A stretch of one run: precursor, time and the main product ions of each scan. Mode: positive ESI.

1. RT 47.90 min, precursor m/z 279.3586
149.061 : 40; 194.117 : 2; 201.121 : 18; 205.120 : 15; 219.133 : 100;
220.211 : 3; 233.126 : 8; 243.211 : 6; 251.241 : 3; 256.032 : 5;
260.304 : 4

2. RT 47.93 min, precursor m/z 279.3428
149.123 : 21; 167.126 : 5; 180.148 : 2; 201.093 : 16; 205.025 : 17;
219.117 : 100; 233.243 : 3; 238.023 : 2; 255.928 : 17; 260.960 : 2

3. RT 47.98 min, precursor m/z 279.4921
149.151 : 28; 201.207 : 7; 205.133 : 14; 215.211 : 2; 219.148 : 100;
225.179 : 2; 232.994 : 4; 255.855 : 5; 257.247 : 7; 260.841 : 3;
261.150 : 3

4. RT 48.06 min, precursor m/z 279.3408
149.104 : 76; 167.053 : 2; 201.095 : 17; 205.159 : 33; 219.103 : 100;
220.180 : 11; 233.189 : 6; 236.925 : 7; 237.936 : 14; 251.148 : 4;
255.904 : 13

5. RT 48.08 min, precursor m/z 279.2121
149.094 : 23; 183.023 : 3; 201.191 : 8; 205.127 : 16; 219.124 : 100;
233.055 : 9; 250.960 : 3; 255.901 : 13

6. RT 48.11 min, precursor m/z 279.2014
149.100 : 28; 201.098 : 16; 205.053 : 7; 219.141 : 100; 233.118 : 15;
237.928 : 6; 256.836 : 3; 257.760 : 3; 261.211 : 2; 265.748 : 8;
273.898 : 8; 277.023 : 2

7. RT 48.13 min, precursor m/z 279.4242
149.118 : 51; 201.158 : 11; 205.086 : 14; 219.113 : 100; 223.115 : 8;
232.966 : 5; 233.237 : 10; 238.095 : 12; 251.023 : 2; 256.063 : 4;
258.148 : 2; 261.139 : 3; 265.023 : 7; 268.746 : 3; 273.930 : 3

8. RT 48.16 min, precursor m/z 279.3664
145.179 : 2; 149.111 : 25; 201.090 : 17; 203.180 : 3; 204.113 : 4;
205.132 : 11; 219.111 : 100; 233.130 : 4; 243.242 : 3; 256.007 : 4;
274.843 : 4; 276.010 : 2

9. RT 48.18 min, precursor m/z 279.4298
91.117 : 2; 149.165 : 51; 190.054 : 5; 194.049 : 5; 201.140 : 28;
204.964 : 3; 219.161 : 100; 233.127 : 13; 237.964 : 9; 245.117 : 5;
255.869 : 16; 261.117 : 3

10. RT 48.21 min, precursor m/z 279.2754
149.168 : 16; 201.094 : 18; 204.840 : 3; 205.164 : 12; 219.145 : 100;
220.243 : 4; 223.133 : 3; 236.992 : 3; 242.117 : 2; 250.961 : 2;
255.935 : 6; 256.159 : 3

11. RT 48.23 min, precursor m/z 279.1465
113.144 : 2; 149.130 : 62; 201.156 : 12; 204.911 : 8; 205.160 : 12;
219.141 : 100; 220.054 : 3; 233.117 : 5; 237.054 : 2; 243.293 : 4;
251.061 : 7; 255.944 : 15; 262.054 : 4; 270.055 : 4; 274.002 : 4

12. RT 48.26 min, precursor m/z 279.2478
149.074 : 38; 191.117 : 4; 201.097 : 15; 205.099 : 20; 219.125 : 100;
233.117 : 3; 237.955 : 3; 251.101 : 2; 254.898 : 2; 255.905 : 7;
256.216 : 3; 261.143 : 3; 273.961 : 3

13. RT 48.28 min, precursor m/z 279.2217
149.126 : 46; 167.086 : 5; 191.148 : 3; 195.179 : 4; 201.138 : 9;
205.099 : 16; 205.259 : 5; 219.118 : 100; 220.242 : 3; 233.063 : 2;
237.930 : 11; 255.964 : 6; 257.899 : 5; 258.743 : 3

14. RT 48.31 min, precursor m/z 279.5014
149.119 : 52; 201.130 : 18; 205.143 : 27; 219.144 : 100; 220.117 : 2;
223.119 : 4; 233.169 : 8; 250.844 : 6; 255.976 : 8; 261.237 : 3

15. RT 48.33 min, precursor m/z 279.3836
149.126 : 40; 165.023 : 2; 173.086 : 2; 201.223 : 13; 205.136 : 12;
219.132 : 100; 237.992 : 2; 247.180 : 2; 250.998 : 5; 255.891 : 4;
261.087 : 4; 273.961 : 2

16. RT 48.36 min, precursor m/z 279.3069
149.123 : 54; 201.156 : 10; 204.932 : 14; 205.137 : 13; 218.231 : 4;
219.097 : 100; 223.117 : 6; 233.219 : 6; 233.773 : 2; 236.992 : 5;
243.023 : 3; 251.179 : 3; 263.148 : 4

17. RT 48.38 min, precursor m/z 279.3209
149.095 : 46; 201.098 : 18; 205.138 : 18; 215.148 : 7; 219.133 : 100;
220.148 : 3; 232.206 : 2; 233.214 : 3; 243.273 : 3; 250.999 : 3;
255.960 : 14; 261.149 : 4; 265.992 : 4; 273.936 : 4; 274.804 : 3

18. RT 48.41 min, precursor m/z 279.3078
149.067 : 60; 201.213 : 15; 204.773 : 3; 205.053 : 28; 215.148 : 3;
219.098 : 100; 233.043 : 3

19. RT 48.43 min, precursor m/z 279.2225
149.147 : 59; 169.116 : 3; 187.179 : 11; 201.112 : 57; 205.145 : 15;
213.804 : 7; 219.133 : 100; 250.901 : 10; 256.057 : 14; 261.148 : 15

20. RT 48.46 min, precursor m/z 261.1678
155.116 : 3; 162.179 : 4; 177.960 : 6; 179.148 : 2; 183.179 : 5;
197.162 : 16; 201.114 : 16; 203.055 : 9; 214.054 : 6; 215.165 : 100;
217.275 : 18; 218.980 : 13; 219.224 : 4; 219.869 : 6; 220.063 : 7;
225.214 : 19; 237.023 : 8; 237.988 : 11; 239.960 : 12; 242.209 : 8;
243.129 : 100; 243.307 : 29; 245.242 : 16

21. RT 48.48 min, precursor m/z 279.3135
149.128 : 25; 201.113 : 28; 205.128 : 4; 219.102 : 100; 243.148 : 2;
255.958 : 3

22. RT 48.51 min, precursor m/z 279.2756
149.112 : 45; 161.179 : 3; 164.929 : 4; 197.179 : 3; 201.154 : 21;
205.112 : 29; 219.128 : 100; 223.136 : 4; 233.084 : 9; 237.992 : 6;
250.940 : 5; 261.273 : 4; 273.805 : 3

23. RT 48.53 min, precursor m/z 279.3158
147.179 : 2; 149.108 : 29; 201.093 : 27; 205.119 : 11; 219.125 : 100;
223.168 : 4; 250.958 : 3; 255.938 : 2; 260.305 : 2; 261.841 : 4

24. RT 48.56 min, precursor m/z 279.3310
149.136 : 50; 155.931 : 5; 201.107 : 16; 205.094 : 28; 219.136 : 100;
243.211 : 4; 250.898 : 3; 261.206 : 9

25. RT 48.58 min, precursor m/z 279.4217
109.086 : 4; 149.111 : 49; 191.085 : 2; 200.836 : 5; 201.139 : 32;
204.874 : 5; 205.134 : 37; 219.140 : 100; 220.179 : 6; 223.179 : 4;
238.109 : 3; 243.055 : 4; 255.242 : 3; 256.835 : 2; 262.304 : 5;
264.148 : 3; 270.773 : 6

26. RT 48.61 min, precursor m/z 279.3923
93.117 : 4; 149.148 : 42; 176.085 : 3; 201.135 : 7; 204.772 : 4;
205.155 : 17; 219.152 : 100; 233.210 : 4; 237.965 : 8; 251.116 : 3;
260.898 : 3

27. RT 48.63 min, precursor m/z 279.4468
149.124 : 39; 167.101 : 2; 191.119 : 4; 201.130 : 12; 205.141 : 23;
219.128 : 100; 221.181 : 4; 233.135 : 3; 237.148 : 3; 250.951 : 7;
257.277 : 4; 261.262 : 4

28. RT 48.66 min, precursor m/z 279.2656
149.100 : 40; 201.096 : 25; 205.196 : 12; 209.116 : 2; 219.090 : 100;
221.138 : 3; 241.773 : 2; 251.022 : 6; 257.085 : 2

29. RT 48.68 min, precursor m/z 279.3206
149.122 : 51; 201.104 : 11; 204.935 : 9; 205.138 : 12; 219.117 : 100;
223.179 : 3; 233.119 : 7; 237.929 : 3; 250.953 : 7; 251.212 : 3;
253.023 : 5

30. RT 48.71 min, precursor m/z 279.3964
149.120 : 28; 191.154 : 5; 201.115 : 27; 205.126 : 27; 219.103 : 100;
250.966 : 5; 261.161 : 2

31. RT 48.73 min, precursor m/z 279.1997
149.129 : 48; 159.148 : 2; 201.163 : 6; 205.140 : 29; 219.126 : 100;
237.961 : 5; 256.010 : 6; 260.992 : 3

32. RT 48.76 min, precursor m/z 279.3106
149.108 : 37; 201.149 : 25; 205.121 : 10; 219.148 : 100; 251.001 : 4;
261.837 : 2

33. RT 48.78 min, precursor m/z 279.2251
147.180 : 2; 149.100 : 55; 200.117 : 3; 201.136 : 8; 205.097 : 24;
219.127 : 100; 223.122 : 2; 233.179 : 3; 237.940 : 3; 243.304 : 3;
250.924 : 5; 255.878 : 7; 260.148 : 3; 260.806 : 5

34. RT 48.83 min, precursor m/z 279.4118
149.107 : 29; 201.117 : 12; 204.963 : 3; 205.184 : 9; 219.154 : 100;
237.805 : 3; 274.992 : 2

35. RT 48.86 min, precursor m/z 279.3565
149.163 : 60; 201.094 : 48; 205.132 : 31; 215.211 : 2; 219.096 : 100;
237.089 : 6; 238.117 : 3; 243.148 : 5; 249.992 : 2; 250.922 : 2;
256.022 : 12

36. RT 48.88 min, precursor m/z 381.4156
143.171 : 4; 149.149 : 12; 157.197 : 4; 159.158 : 5; 165.074 : 10;
169.178 : 16; 171.015 : 4; 179.207 : 10; 181.107 : 22; 187.153 : 8;
197.167 : 33; 199.188 : 39; 201.172 : 10; 205.167 : 3; 215.197 : 83;
217.185 : 9; 219.181 : 3; 225.137 : 46; 229.119 : 4; 231.242 : 3;
233.191 : 6; 243.177 : 100; 247.234 : 15; 261.199 : 66; 275.147 : 34;
279.216 : 37; 293.220 : 7; 334.805 : 6

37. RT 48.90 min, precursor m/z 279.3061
149.134 : 62; 167.148 : 4; 174.090 : 4; 191.069 : 11; 201.150 : 12;
205.091 : 15; 219.171 : 100; 243.242 : 2; 250.975 : 6; 255.964 : 3;
257.244 : 9; 261.163 : 8

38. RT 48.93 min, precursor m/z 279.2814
149.139 : 84; 189.148 : 3; 191.167 : 5; 201.121 : 17; 205.121 : 22;
219.119 : 100; 220.023 : 5; 223.169 : 8; 232.211 : 7; 237.953 : 4;
238.236 : 4; 251.052 : 6; 255.898 : 3

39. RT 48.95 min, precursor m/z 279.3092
149.086 : 33; 165.148 : 2; 181.054 : 5; 191.112 : 3; 201.086 : 14;
205.151 : 13; 215.010 : 3; 217.148 : 2; 219.132 : 100; 233.835 : 3;
251.068 : 4; 255.929 : 3

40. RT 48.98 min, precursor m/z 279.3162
149.108 : 38; 171.148 : 2; 191.059 : 3; 201.114 : 17; 205.109 : 21;
215.215 : 3; 219.143 : 100; 233.085 : 2; 243.204 : 5; 255.916 : 6;
262.052 : 4

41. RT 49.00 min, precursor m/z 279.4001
149.115 : 56; 173.117 : 4; 187.199 : 2; 189.117 : 4; 191.211 : 3;
201.118 : 8; 205.192 : 33; 219.134 : 100; 219.258 : 9; 255.930 : 10;
257.273 : 4; 268.992 : 3

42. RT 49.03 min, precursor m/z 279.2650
149.091 : 55; 150.180 : 9; 165.211 : 3; 167.151 : 6; 201.141 : 25;
205.122 : 13; 219.135 : 100; 223.179 : 4; 236.867 : 3; 238.141 : 6;
243.133 : 4; 255.961 : 3; 259.054 : 2; 260.148 : 3; 262.086 : 4

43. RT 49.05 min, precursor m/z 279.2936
149.105 : 37; 191.117 : 4; 201.145 : 28; 204.773 : 2; 205.186 : 37;
219.104 : 100; 243.242 : 3; 251.034 : 7

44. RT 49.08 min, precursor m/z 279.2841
149.124 : 46; 164.867 : 2; 172.992 : 2; 191.217 : 4; 197.148 : 5;
201.153 : 15; 205.096 : 33; 216.992 : 3; 219.133 : 100; 237.964 : 6;
250.918 : 12; 255.993 : 6; 261.077 : 5

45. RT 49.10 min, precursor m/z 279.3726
149.115 : 34; 167.211 : 2; 201.092 : 17; 205.125 : 11; 215.211 : 4;
219.137 : 100; 223.152 : 5; 250.915 : 4; 256.867 : 2; 273.836 : 3

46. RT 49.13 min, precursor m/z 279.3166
149.100 : 37; 187.163 : 4; 201.136 : 14; 205.077 : 17; 219.100 : 100;
220.086 : 3; 251.111 : 2; 261.150 : 6; 274.054 : 5

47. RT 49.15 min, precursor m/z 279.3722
149.145 : 50; 201.153 : 13; 204.771 : 12; 205.106 : 12; 219.130 : 100;
239.149 : 2

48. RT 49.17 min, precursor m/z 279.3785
149.117 : 43; 161.117 : 2; 201.134 : 20; 205.078 : 16; 205.190 : 3;
219.152 : 100; 222.179 : 2; 250.927 : 2; 255.898 : 2; 261.141 : 7

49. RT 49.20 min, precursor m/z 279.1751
149.106 : 59; 167.022 : 5; 201.178 : 19; 205.095 : 15; 219.131 : 100;
250.804 : 6; 261.276 : 8; 263.211 : 7

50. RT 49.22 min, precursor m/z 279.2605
149.117 : 30; 169.148 : 3; 201.143 : 12; 204.763 : 4; 205.137 : 12;
217.148 : 2; 219.107 : 100; 250.952 : 2; 256.023 : 3; 261.177 : 5;
273.992 : 3

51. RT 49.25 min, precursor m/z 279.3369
149.146 : 32; 201.110 : 12; 204.851 : 3; 205.119 : 14; 219.113 : 100;
238.174 : 2; 251.041 : 3; 255.917 : 4

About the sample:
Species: Tithonia diversifolia
Extract: methanol:water 7:3
Material: leaves
Method: positive mode, ion trap
Project: C.lacinia e T. diversifolia
MassIVE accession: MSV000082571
